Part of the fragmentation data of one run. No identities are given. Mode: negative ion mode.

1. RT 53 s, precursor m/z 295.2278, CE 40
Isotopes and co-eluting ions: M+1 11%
m/z (Th) | Rel. Int.
--- | ---
295.2277 | 1000
277.2165 | 194
149.4721 | 130
111.5076 | 128
110.5061 | 117
102.5207 | 126
100.7907 | 104
91.3189 | 125
66.2290 | 104
59.1887 | 151
52.8234 | 102
51.2558 | 135
50.2664 | 109

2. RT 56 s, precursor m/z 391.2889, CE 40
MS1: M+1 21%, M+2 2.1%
m/z (Th) | Rel. Int.
--- | ---
301.7867 | 72
246.8079 | 40
59.0125 | 1000

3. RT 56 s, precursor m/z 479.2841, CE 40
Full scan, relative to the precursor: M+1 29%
m/z (Th) | Rel. Int.
--- | ---
479.2839 | 861
443.2787 | 81
96.9589 | 1000
76.1100 | 74

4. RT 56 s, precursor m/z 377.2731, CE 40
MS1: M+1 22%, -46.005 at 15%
m/z (Th) | Rel. Int.
--- | ---
301.7831 | 1000
281.8426 | 792
280.7933 | 790
58.0482 | 759

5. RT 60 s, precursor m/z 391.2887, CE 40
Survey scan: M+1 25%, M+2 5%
m/z (Th) | Rel. Int.
--- | ---
301.8060 | 68
278.8034 | 41
106.1384 | 43
59.0125 | 1000

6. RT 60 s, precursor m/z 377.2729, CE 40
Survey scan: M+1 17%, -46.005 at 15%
m/z (Th) | Rel. Int.
--- | ---
301.7853 | 1000
177.9707 | 494
160.1568 | 473
82.9155 | 505

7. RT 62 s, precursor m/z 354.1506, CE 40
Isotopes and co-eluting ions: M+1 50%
m/z (Th) | Rel. Int.
--- | ---
354.1509 | 704
301.8036 | 109
272.2316 | 119
99.9247 | 1000
82.9896 | 71
51.0495 | 73

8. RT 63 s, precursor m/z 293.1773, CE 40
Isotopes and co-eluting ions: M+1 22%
m/z (Th) | Rel. Int.
--- | ---
293.1786 | 1000
249.1863 | 148
236.1057 | 449
230.2104 | 64
221.1541 | 502
220.1459 | 295
216.1894 | 54
193.1584 | 429
192.1158 | 125
147.1793 | 50
136.0887 | 172
96.9590 | 843
71.0130 | 59

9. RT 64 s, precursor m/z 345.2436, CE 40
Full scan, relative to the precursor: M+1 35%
m/z (Th) | Rel. Int.
--- | ---
345.2458 | 530
309.1660 | 459
193.1235 | 1000
153.9104 | 352
109.9631 | 369

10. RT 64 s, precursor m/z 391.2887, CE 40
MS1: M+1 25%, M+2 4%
m/z (Th) | Rel. Int.
--- | ---
301.7886 | 73
92.1260 | 43
59.0126 | 1000

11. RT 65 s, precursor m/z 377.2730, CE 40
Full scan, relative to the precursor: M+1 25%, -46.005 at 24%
m/z (Th) | Rel. Int.
--- | ---
301.7836 | 1000
228.8012 | 604
153.1806 | 618
135.8562 | 595

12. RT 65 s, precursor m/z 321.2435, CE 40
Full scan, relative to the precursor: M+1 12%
m/z (Th) | Rel. Int.
--- | ---
321.2430 | 1000
301.7896 | 388
79.3657 | 279
60.7952 | 212

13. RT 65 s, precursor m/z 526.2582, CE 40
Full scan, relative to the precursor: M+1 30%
m/z (Th) | Rel. Int.
--- | ---
301.7920 | 602
301.2168 | 1000
212.0005 | 265
152.1570 | 276
140.0106 | 282
78.9577 | 405
71.9085 | 297

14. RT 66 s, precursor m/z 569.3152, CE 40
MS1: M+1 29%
m/z (Th) | Rel. Int.
--- | ---
485.2827 | 1000
369.1630 | 162
301.7803 | 311
270.9048 | 168
244.0440 | 176
150.1297 | 175
140.1648 | 146
138.0092 | 183
107.0536 | 157

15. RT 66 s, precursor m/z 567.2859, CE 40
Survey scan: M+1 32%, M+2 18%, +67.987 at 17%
m/z (Th) | Rel. Int.
--- | ---
485.2819 | 1000
469.2538 | 107
391.9215 | 47
325.2486 | 47
301.7911 | 174
234.8560 | 51
125.9697 | 42
103.9567 | 53
103.0061 | 46

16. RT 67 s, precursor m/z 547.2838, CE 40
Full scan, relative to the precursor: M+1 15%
m/z (Th) | Rel. Int.
--- | ---
485.2811 | 1000
301.7943 | 233
186.8118 | 154
99.9259 | 156

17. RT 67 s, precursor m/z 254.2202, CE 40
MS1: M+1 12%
m/z (Th) | Rel. Int.
--- | ---
254.2205 | 1000
236.2984 | 100
212.7983 | 103
50.0136 | 80

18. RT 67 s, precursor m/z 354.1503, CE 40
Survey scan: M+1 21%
m/z (Th) | Rel. Int.
--- | ---
354.1512 | 916
301.7978 | 410
295.2047 | 125
292.7307 | 130
242.1853 | 152
99.9246 | 1000
87.0353 | 146
53.0297 | 131

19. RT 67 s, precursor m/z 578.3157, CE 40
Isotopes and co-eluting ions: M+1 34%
m/z (Th) | Rel. Int.
--- | ---
485.2825 | 1000
469.2484 | 67
437.8492 | 47
435.0765 | 57
313.1302 | 49
301.7829 | 155
217.2512 | 54
167.0110 | 47
75.1071 | 52
62.9630 | 50
51.0295 | 47

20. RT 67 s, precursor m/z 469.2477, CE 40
m/z (Th) | Rel. Int.
--- | ---
469.2507 | 1000
453.2188 | 94
301.8091 | 133
301.7695 | 141
92.8716 | 79

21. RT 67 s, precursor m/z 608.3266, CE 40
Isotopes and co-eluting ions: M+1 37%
m/z (Th) | Rel. Int.
--- | ---
486.2843 | 75
485.2824 | 1000
478.0169 | 70
469.2512 | 72
395.9496 | 62
277.2025 | 57
99.0209 | 63

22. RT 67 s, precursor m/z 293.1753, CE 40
m/z (Th) | Rel. Int.
--- | ---
293.1768 | 803
249.1863 | 316
236.1044 | 804
221.1537 | 1000
220.1457 | 512
220.1251 | 103
211.2674 | 110
193.1587 | 857
192.1146 | 245
157.9111 | 102
136.0885 | 414
96.9591 | 330
82.8778 | 100

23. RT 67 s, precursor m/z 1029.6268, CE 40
m/z (Th) | Rel. Int.
--- | ---
486.2857 | 884
485.2828 | 1000
470.2569 | 106
469.2500 | 77
301.8047 | 85

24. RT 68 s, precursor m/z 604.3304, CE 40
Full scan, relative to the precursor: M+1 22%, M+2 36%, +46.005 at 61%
m/z (Th) | Rel. Int.
--- | ---
485.2813 | 1000
337.1950 | 83
301.7852 | 137
219.0012 | 83

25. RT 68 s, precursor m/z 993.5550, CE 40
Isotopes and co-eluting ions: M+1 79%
m/z (Th) | Rel. Int.
--- | ---
993.5571 | 328
485.2823 | 1000
469.2491 | 140
301.8141 | 44
301.7735 | 50

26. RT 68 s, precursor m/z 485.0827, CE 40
m/z (Th) | Rel. Int.
--- | ---
469.2502 | 1000
428.2115 | 53
421.3140 | 199
301.7976 | 125
280.1234 | 163
78.9580 | 257
62.9629 | 504
53.9228 | 151
53.9195 | 276

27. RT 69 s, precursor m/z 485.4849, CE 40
m/z (Th) | Rel. Int.
--- | ---
470.2586 | 74
469.2508 | 1000
455.2325 | 47
428.2149 | 55
421.3100 | 211
301.7794 | 236
280.1236 | 229
78.9577 | 198
62.9628 | 559
53.9228 | 132
53.9195 | 264

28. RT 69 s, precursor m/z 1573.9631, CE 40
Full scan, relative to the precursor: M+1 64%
m/z (Th) | Rel. Int.
--- | ---
485.2823 | 1000
469.2513 | 105

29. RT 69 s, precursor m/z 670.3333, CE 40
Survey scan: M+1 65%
m/z (Th) | Rel. Int.
--- | ---
565.6707 | 129
485.2826 | 1000
443.8331 | 148
390.0237 | 127
301.7794 | 124
224.9259 | 132
162.1458 | 109
70.0192 | 109

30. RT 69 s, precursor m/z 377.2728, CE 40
m/z (Th) | Rel. Int.
--- | ---
301.8007 | 1000
301.7646 | 384
273.1357 | 313
65.0383 | 334

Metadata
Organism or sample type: Homo sapiens; Rickettsia parkeri
MS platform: Thermo Q Exactive HF hybrid Orbitrap
Study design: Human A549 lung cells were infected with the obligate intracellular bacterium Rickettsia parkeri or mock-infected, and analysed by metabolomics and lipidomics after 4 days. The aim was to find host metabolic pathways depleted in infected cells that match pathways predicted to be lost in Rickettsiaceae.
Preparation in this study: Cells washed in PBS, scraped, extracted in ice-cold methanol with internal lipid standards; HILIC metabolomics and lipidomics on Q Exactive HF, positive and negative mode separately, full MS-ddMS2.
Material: A549 cells
Strain: A549
Treatment: Rickettsia parkeri infection
Time: 4 days
Project: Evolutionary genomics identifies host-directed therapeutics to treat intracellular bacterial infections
